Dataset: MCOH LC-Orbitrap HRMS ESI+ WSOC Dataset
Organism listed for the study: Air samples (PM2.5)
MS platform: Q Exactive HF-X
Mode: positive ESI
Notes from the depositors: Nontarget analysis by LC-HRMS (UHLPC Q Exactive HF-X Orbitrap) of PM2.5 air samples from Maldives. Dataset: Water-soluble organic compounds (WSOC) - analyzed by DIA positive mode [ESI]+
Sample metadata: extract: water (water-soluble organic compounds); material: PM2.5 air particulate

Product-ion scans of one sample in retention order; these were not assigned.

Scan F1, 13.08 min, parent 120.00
strong (>30%): 55.0546 58.0654 67.0544 79.0591 81.0773 91.0595
medium (5-30%): 50.0155 51.0233 53.0026 53.0390 55.0182 56.0498 56.0579 58.0291 59.0732 60.0447 62.9293 65.0388 69.0336 69.0700 83.0568 83.0931 93.0742 94.0457 95.0535 95.0899 98.9876 100.0792 103.0566 105.0460 105.0712 107.0505 107.0743 107.0868 109.0650 118.0863

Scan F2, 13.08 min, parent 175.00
strong (>30%): 55.0546 83.0931 100.1155
medium (5-30%): 84.0956
weak (<5%): 53.0026 53.0389 56.0579 58.0654 67.0543 69.0700 79.0591 81.0773 91.0595 93.0741 95.0900 97.0681 98.0999 101.1178 102.1303 112.0757

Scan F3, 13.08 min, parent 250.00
strong (>30%): 53.0390 55.0546 57.0702 59.0607 65.0388 67.0544 69.0700 77.0410 79.0591 81.0773 83.0931 91.0595 93.0742 95.0535 95.0899 97.0682 105.0712 107.0868 109.1013 115.0543 119.0856 121.1013 128.0621 150.0682
medium (5-30%): 59.0494 71.0492 85.0716 101.0621 105.0460 109.0649 111.0805 123.0805 133.1012 135.1169 159.1169 213.1963

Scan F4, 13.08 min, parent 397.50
strong (>30%): 59.0495 59.0607
medium (5-30%): 55.0546 57.0338 67.0544 79.0591 81.0773 91.0595 101.0621 105.0712 117.0911 182.1905 331.2091
weak (<5%): 53.0390 55.0182 65.0388 69.0700 77.0410 83.0567 83.0931 89.0658 93.0742 95.0535 95.0899 97.0682 98.0999 99.0475 99.0839 100.1156 107.0869 109.0649 115.0543 115.0755 119.0857 128.0622 180.1748

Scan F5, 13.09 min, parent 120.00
strong (>30%): 55.0546 58.0654 67.0544 79.0591 81.0773 91.0595
medium (5-30%): 50.0155 51.0233 53.0026 53.0390 55.0182 56.0498 57.0702 58.0291 59.0733 60.0447 63.0232 65.0388 69.0336 69.0700 77.0410 83.0931 93.0742 94.0457 95.0535 95.0899 98.9876 100.0792 103.0567 105.0460 105.0712 107.0742 107.0868 109.0649 115.0543 118.0863

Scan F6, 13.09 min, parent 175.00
strong (>30%): 55.0546 83.0931 100.1155
medium (5-30%): 84.0956
weak (<5%): 53.0026 53.0390 56.0579 58.0654 67.0544 69.0701 76.0781 81.0773 85.1080 91.0595 95.0899 98.0999 101.1178 105.0712

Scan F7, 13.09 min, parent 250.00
strong (>30%): 53.0390 55.0546 57.0702 59.0607 65.0388 67.0544 69.0700 77.0409 79.0591 81.0773 83.0931 91.0595 93.0742 95.0535 95.0899 97.0682 101.0621 105.0712 107.0868 109.1013 115.0543 119.0857 121.1013 128.0622 133.1012 150.0682 213.1963
medium (5-30%): 59.0494 71.0492 105.0460 109.0649 111.0805 123.0805 131.0856 135.1169 159.1170

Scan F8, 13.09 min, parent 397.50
strong (>30%): 59.0495 59.0607
medium (5-30%): 55.0546 57.0338 67.0544 79.0591 81.0773 91.0595 101.0622 105.0712 117.0911 182.1906 331.2091
weak (<5%): 55.0182 69.0700 77.0410 83.0567 83.0931 89.0659 93.0742 95.0536 95.0899 97.0682 98.0999 99.0475 99.0839 100.1156 107.0869 109.0649 115.0544 115.0755 119.0857 123.0806 128.0622 133.0860 180.1749

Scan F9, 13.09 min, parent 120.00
strong (>30%): 55.0546 58.0655 67.0544 79.0591 81.0773 91.0595
medium (5-30%): 50.0155 51.0233 53.0026 53.0390 55.0182 56.0498 57.0338 58.0291 59.0733 60.0447 63.0232 65.0388 69.0337 69.0700 77.0410 83.0931 93.0742 94.0457 95.0536 95.0900 98.9877 100.0792 103.0567 105.0461 105.0712 107.0743 107.0868 115.0544 117.0701 118.0864

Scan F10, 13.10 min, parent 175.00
strong (>30%): 55.0546 83.0931 100.1156
medium (5-30%): 84.0956
weak (<5%): 53.0026 53.0390 56.0579 57.0702 58.0654 67.0544 67.9894 76.0780 81.0773 85.1080 91.0595 95.0899 98.0998 101.1179

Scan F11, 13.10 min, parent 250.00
strong (>30%): 53.0390 55.0546 57.0702 59.0607 65.0388 67.0544 69.0700 77.0410 79.0591 81.0773 83.0931 91.0595 93.0742 95.0535 95.0899 101.0621 105.0712 107.0868 109.1013 115.0543 119.0857 121.1013 128.0621
medium (5-30%): 71.0492 85.0716 97.0682 105.0460 109.0649 111.0805 123.0805 133.1012 135.1169 147.1170 150.0682 159.1170 213.1963

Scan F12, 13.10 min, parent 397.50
strong (>30%): 59.0495 59.0607
medium (5-30%): 55.0546 57.0338 67.0544 79.0591 81.0773 83.0931 91.0595 101.0621 105.0712 117.0911 182.1905 331.2090
weak (<5%): 53.0390 55.0182 65.0388 69.0700 71.0493 77.0410 83.0567 89.0658 93.0742 95.0535 95.0899 97.0682 98.0999 99.0475 100.1156 107.0868 115.0544 115.0755 119.0857 128.0622 133.0859 180.1748

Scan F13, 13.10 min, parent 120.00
strong (>30%): 55.0546 58.0654 67.0544 79.0591 81.0773 91.0595
medium (5-30%): 50.0155 51.0234 53.0026 53.0390 55.0182 56.0498 57.0338 58.0291 59.0494 59.0733 60.0447 65.0388 69.0337 69.0700 83.0931 93.0742 94.0457 95.0536 95.0900 98.9876 100.0792 103.0567 105.0461 105.0712 107.0505 107.0743 107.0868 115.0544 117.0700 118.0864

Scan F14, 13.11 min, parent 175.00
strong (>30%): 55.0546 83.0931 100.1156
medium (5-30%): 84.0957
weak (<5%): 53.0026 53.0390 56.0579 57.0702 58.0654 67.0544 67.9894 69.0701 76.0781 79.0590 81.0774 85.1081 91.0594 93.0743 98.0999 101.1178

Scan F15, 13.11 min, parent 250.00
strong (>30%): 53.0390 55.0546 57.0702 59.0607 65.0388 67.0544 69.0700 77.0410 79.0591 81.0773 83.0931 91.0595 93.0742 95.0535 95.0899 101.0621 105.0712 107.0869 109.1013 115.0543 119.0857 121.1013 128.0622 133.1012
medium (5-30%): 71.0492 97.0682 105.0461 109.0649 111.0805 123.0805 131.0857 135.1169 141.0700 145.1013 159.1170 173.1327

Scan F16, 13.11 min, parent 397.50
strong (>30%): 59.0495 59.0607
medium (5-30%): 55.0546 67.0544 79.0591 81.0773 91.0595 101.0621 105.0712 117.0911 182.1905 331.2091
weak (<5%): 53.0390 55.0182 57.0338 69.0700 71.0493 77.0410 83.0568 83.0931 89.0659 93.0742 95.0536 95.0899 97.0682 98.0999 99.0475 100.1156 107.0869 115.0544 115.0755 119.0857 128.0622 129.0700 133.0860 180.1749

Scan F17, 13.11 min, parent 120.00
strong (>30%): 55.0546 58.0654 67.0544 79.0591 81.0773 91.0595
medium (5-30%): 50.0155 51.0233 53.0026 53.0390 55.0182 56.0498 58.0291 59.0494 59.0733 60.0447 65.0388 69.0336 69.0700 77.0410 83.0931 93.0742 94.0457 95.0535 95.0899 98.9876 100.0792 103.0567 105.0461 105.0712 107.0505 107.0743 107.0869 115.0544 117.0700 118.0864

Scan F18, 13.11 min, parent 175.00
strong (>30%): 55.0546 83.0931 100.1155
medium (5-30%): 84.0956
weak (<5%): 53.0026 53.0390 56.0579 57.0702 58.0654 65.0387 67.0544 67.9895 76.0781 79.0591 81.0773 85.1079 91.0595 93.0742 98.0999 101.1178 105.0711 107.0867

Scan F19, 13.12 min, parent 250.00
strong (>30%): 53.0390 55.0546 57.0702 59.0607 65.0388 67.0544 69.0700 77.0410 79.0591 81.0773 83.0931 91.0595 93.0742 95.0535 95.0899 101.0621 105.0712 107.0868 109.1013 115.0543 119.0857 121.1013 128.0621 133.1012 135.1169
medium (5-30%): 71.0492 85.0716 97.0682 105.0461 109.0649 123.0805 131.0856 137.0962 141.0701 147.1170 159.1170

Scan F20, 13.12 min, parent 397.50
strong (>30%): 59.0606
medium (5-30%): 55.0546 59.0495 67.0544 79.0591 81.0773 91.0595 101.0621 105.0712 117.0911 182.1905 331.2090
weak (<5%): 53.0389 55.0182 57.0338 65.0388 69.0700 83.0567 83.0931 89.0658 93.0742 95.0535 95.0899 97.0682 98.0998 99.0475 100.1155 107.0868 109.0649 109.1013 115.0543 115.0754 119.0857 128.0621 133.0859 180.1748

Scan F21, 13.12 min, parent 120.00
strong (>30%): 55.0546 58.0654 67.0544 79.0591 81.0773 91.0595
medium (5-30%): 50.0155 51.0233 53.0026 53.0390 55.0182 56.0498 57.0338 57.0702 58.0290 59.0732 60.0447 65.0388 69.0336 69.0700 77.0410 83.0931 93.0742 94.0457 95.0535 95.0899 98.9876 100.0791 103.0567 105.0460 105.0712 107.0504 107.0742 107.0868 115.0543 118.0863

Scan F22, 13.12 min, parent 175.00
strong (>30%): 55.0546 83.0931 100.1155
medium (5-30%): 84.0956
weak (<5%): 53.0026 53.0389 56.0579 57.0702 58.0654 65.0388 67.0544 67.9894 69.0700 76.0781 81.0773 91.0594 95.0899 98.0999 101.1179

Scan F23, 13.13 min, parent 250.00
strong (>30%): 53.0389 55.0546 59.0606 65.0387 67.0544 69.0700 79.0591 81.0773 83.0931 91.0594 93.0742 95.0535 95.0899 101.0621 105.0711 107.0868 109.1012 115.0543 119.0856 121.1012 128.0621 133.1012 135.1168
medium (5-30%): 57.0702 71.0492 77.0409 85.0716 97.0682 105.0460 109.0649 111.0805 123.0805 137.0961 141.0699 159.1169 173.1326

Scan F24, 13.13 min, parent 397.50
strong (>30%): 59.0606
medium (5-30%): 55.0546 59.0495 67.0544 79.0591 81.0773 83.0931 91.0594 101.0621 105.0712 117.0910 182.1904
weak (<5%): 53.0389 55.0182 57.0338 65.0388 69.0700 83.0567 89.0658 93.0742 95.0535 95.0899 97.0682 98.0998 99.0475 100.1155 107.0868 109.0649 109.1013 115.0543 115.0754 119.0856 128.0621 133.0859 180.1747 331.2090

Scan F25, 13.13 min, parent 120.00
strong (>30%): 55.0546 58.0654 67.0544 79.0591 91.0595
medium (5-30%): 50.0155 51.0233 53.0026 53.0390 55.0182 56.0498 57.0702 58.0290 59.0732 60.0447 63.0231 65.0388 69.0336 69.0700 81.0773 83.0931 93.0742 94.0457 95.0535 95.0899 98.9876 100.0792 103.0567 105.0460 105.0712 107.0504 107.0742 107.0868 115.0543 117.0699 118.0863

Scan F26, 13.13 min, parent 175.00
strong (>30%): 55.0546 83.0931 100.1155
medium (5-30%): 84.0956
weak (<5%): 53.0025 53.0389 56.0579 57.0703 58.0654 67.0543 76.0780 81.0773 91.0595 98.0999 101.1178

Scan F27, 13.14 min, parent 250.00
strong (>30%): 53.0389 55.0546 59.0607 65.0388 67.0544 69.0700 77.0409 79.0591 81.0773 83.0931 91.0594 93.0742 95.0535 95.0899 101.0621 105.0712 107.0868 109.1012 115.0543 119.0856 121.1012 128.0621 133.1012
medium (5-30%): 57.0702 71.0492 85.0716 97.0682 105.0460 109.0649 111.0805 123.0805 135.1168 141.0700 147.1169 159.1169 173.1326

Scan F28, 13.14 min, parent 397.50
strong (>30%): 59.0606
medium (5-30%): 55.0546 59.0495 67.0544 79.0591 81.0773 91.0595 101.0621 105.0712 182.1905
weak (<5%): 53.0389 55.0182 57.0338 60.0640 65.0388 69.0700 71.0492 83.0567 83.0931 89.0658 93.0742 95.0535 95.0899 97.0682 99.0475 100.1155 107.0868 109.1013 115.0543 115.0754 117.0911 119.0856 128.0621 129.0700 133.0859 331.2089

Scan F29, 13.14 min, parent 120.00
strong (>30%): 55.0546 58.0654 67.0544 79.0591 81.0773 91.0595
medium (5-30%): 50.0155 51.0233 53.0026 53.0390 55.0182 56.0498 57.0702 58.0290 59.0732 60.0447 65.0388 69.0336 69.0700 77.0410 83.0931 93.0742 94.0457 95.0535 95.0899 98.9876 100.0792 103.0567 105.0460 105.0712 107.0503 107.0742 107.0868 115.0543 117.0699 118.0863

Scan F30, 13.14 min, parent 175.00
strong (>30%): 55.0546 83.0931 100.1155
medium (5-30%): 84.0956
weak (<5%): 53.0026 53.0390 56.0579 57.0702 58.0654 67.0543 76.0781 81.0773 91.0594 97.0683 98.0999 101.1178

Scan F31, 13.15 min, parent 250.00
strong (>30%): 53.0389 55.0546 59.0607 65.0388 67.0544 69.0700 77.0410 79.0591 81.0773 83.0931 91.0595 93.0742 95.0535 95.0899 101.0621 105.0712 107.0868 109.1013 115.0543 119.0857 121.1013 128.0621 133.1012 135.1169
medium (5-30%): 57.0702 71.0492 85.0716 97.0682 105.0460 109.0649 111.0805 123.0805 145.1013 147.1169 159.1169 173.1326

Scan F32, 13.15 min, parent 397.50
strong (>30%): 59.0606
medium (5-30%): 55.0546 59.0495 67.0544 79.0591 81.0773 91.0595 93.0742 101.0621 105.0712 182.1905
weak (<5%): 53.0389 55.0182 57.0338 65.0388 69.0700 71.0492 83.0567 83.0931 89.0658 95.0535 95.0899 97.0682 99.0475 100.1156 107.0868 109.0649 109.1013 115.0543 115.0755 117.0911 119.0857 123.1169 128.0621 129.0700 180.1748

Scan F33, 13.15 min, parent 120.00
strong (>30%): 55.0546 58.0654 67.0544 79.0591 91.0595
medium (5-30%): 50.0155 51.0233 53.0026 53.0389 55.0182 56.0498 57.0702 58.0290 59.0732 60.0447 62.9293 65.0387 69.0336 69.0700 77.0409 81.0773 83.0931 93.0742 94.0457 95.0535 95.0899 98.9876 100.0791 103.0566 105.0460 105.0712 107.0742 107.0868 115.0543 117.0699 118.0863

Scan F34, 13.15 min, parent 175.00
strong (>30%): 55.0546 83.0931 100.1155
medium (5-30%): 84.0956
weak (<5%): 53.0025 53.0389 56.0579 57.0702 58.0653 67.0544 67.9894 76.0781 81.0773 91.0595 95.0899 97.0681 98.0999 101.1178 105.0712

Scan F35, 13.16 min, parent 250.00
strong (>30%): 53.0389 55.0546 59.0606 65.0387 67.0544 69.0700 77.0409 79.0590 81.0773 83.0931 91.0594 93.0742 95.0535 95.0899 101.0621 105.0712 107.0868 109.1012 115.0543 119.0856 121.1012 128.0621 133.1012
medium (5-30%): 57.0702 71.0492 85.0716 97.0681 105.0460 109.0648 111.0805 123.0805 135.1168 145.1013 147.1169 159.1168 173.1326

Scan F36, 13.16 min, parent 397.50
strong (>30%): 59.0607
medium (5-30%): 55.0546 67.0544 79.0591 81.0773 91.0595 101.0621 105.0712 182.1905
weak (<5%): 53.0390 55.0182 57.0338 65.0388 69.0700 71.0492 83.0567 83.0931 86.0669 89.0658 93.0742 95.0535 95.0899 97.0682 98.0998 99.0475 100.1156 107.0868 109.0649 115.0544 115.0755 117.0700 117.0911 119.0856 123.1169 128.0622 129.0700

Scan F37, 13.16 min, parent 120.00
strong (>30%): 55.0546 58.0654 67.0544 79.0591 91.0595
medium (5-30%): 50.0155 51.0233 53.0026 53.0390 55.0182 56.0498 57.0338 57.0702 58.0290 59.0494 59.0732 60.0447 62.9293 65.0388 69.0336 69.0700 81.0773 83.0931 93.0742 95.0535 95.0899 96.0489 98.9876 100.0792 103.0567 105.0460 105.0712 107.0742 107.0868 115.0543 118.0863

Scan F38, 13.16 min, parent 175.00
strong (>30%): 55.0546 83.0931 100.1155
medium (5-30%): 84.0956
weak (<5%): 53.0026 53.0390 56.0579 57.0702 58.0655 81.0773 91.0595 97.0682 98.0998 101.1178

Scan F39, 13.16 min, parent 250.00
strong (>30%): 53.0390 55.0546 59.0607 65.0388 67.0544 69.0700 79.0591 81.0773 83.0931 91.0595 93.0742 95.0535 95.0899 101.0621 105.0712 107.0868 109.1013 115.0543 119.0857 121.1013 128.0621 133.1012 134.0732
medium (5-30%): 57.0702 71.0492 77.0410 85.0716 97.0682 105.0460 109.0649 111.0805 135.1169 147.1169 159.1170 173.1327 216.1514

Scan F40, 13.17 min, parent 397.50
strong (>30%): 59.0606
medium (5-30%): 55.0546 67.0544 79.0591 81.0773 91.0595 101.0621 105.0712 182.1905
weak (<5%): 53.0389 55.0182 57.0338 60.0640 65.0388 69.0700 71.0492 83.0567 83.0931 86.0669 89.0658 93.0742 95.0535 95.0899 97.0682 98.0999 100.1156 107.0868 109.0649 115.0543 115.0755 117.0911 119.0857 123.1169 128.0621 133.0860 180.1748
